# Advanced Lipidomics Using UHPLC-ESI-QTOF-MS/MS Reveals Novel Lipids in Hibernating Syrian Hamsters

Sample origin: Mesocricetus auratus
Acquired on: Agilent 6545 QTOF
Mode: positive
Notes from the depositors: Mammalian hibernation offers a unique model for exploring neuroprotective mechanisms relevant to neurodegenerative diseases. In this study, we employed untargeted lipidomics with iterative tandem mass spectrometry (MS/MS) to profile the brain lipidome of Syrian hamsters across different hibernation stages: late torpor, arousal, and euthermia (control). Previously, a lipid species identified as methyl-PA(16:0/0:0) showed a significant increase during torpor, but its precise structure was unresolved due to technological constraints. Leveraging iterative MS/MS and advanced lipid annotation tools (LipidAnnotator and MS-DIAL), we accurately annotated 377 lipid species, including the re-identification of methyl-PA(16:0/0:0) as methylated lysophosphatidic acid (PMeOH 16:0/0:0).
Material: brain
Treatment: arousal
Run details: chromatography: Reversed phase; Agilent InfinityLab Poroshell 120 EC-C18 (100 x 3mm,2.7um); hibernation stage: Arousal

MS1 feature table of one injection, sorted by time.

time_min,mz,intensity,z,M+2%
9.31,868.583,7.0e2,-,-
9.31,531.407,5.7e2,-,-
9.31,133.086,5.5e2,-,-
9.31,449.395,4.8e2,-,-
9.31,798.600,4.6e2,-,-
9.33,778.610,7.6e2,1,-
9.33,652.412,5.5e2,-,-
9.34,430.293,6.9e2,-,-
9.34,157.140,5.9e2,-,-
9.34,462.289,4.9e2,-,-
9.34,703.537,4.8e2,-,-
9.38,770.061,1.5e3,-,-
9.38,938.584,1.1e3,1,-
9.38,964.577,7.2e2,-,-
9.39,710.593,2.9e3,1,-
9.39,766.560,2.0e3,1,-
9.39,862.555,1.3e3,-,-
9.39,465.389,5.4e2,-,-
9.39,914.546,5.3e2,-,-
9.41,840.572,3.7e3,1,20
9.41,602.490,3.0e3,1,-
9.41,1494.145,2.3e3,1,44
9.41,626.340,1.0e3,-,-
9.41,1002.549,7.0e2,1,-
9.41,568.333,5.6e2,-,-
9.41,896.563,4.7e2,-,-
9.43,1510.158,1.9e3,1,44
9.43,872.556,1.4e3,1,-
9.43,826.560,6.7e2,-,-
9.43,941.556,6.1e2,-,-
9.43,1616.159,6.0e2,1,-
9.43,743.540,4.8e2,-,-
9.43,898.560,4.7e2,-,-
9.44,1594.176,2.2e3,1,58
9.44,1150.043,1.0e3,1,-
9.44,963.569,9.4e2,-,-
9.44,949.545,7.9e2,-,-
9.44,990.507,6.1e2,-,-
9.44,1516.127,4.9e2,-,-
9.46,1346.094,1.7e3,1,44
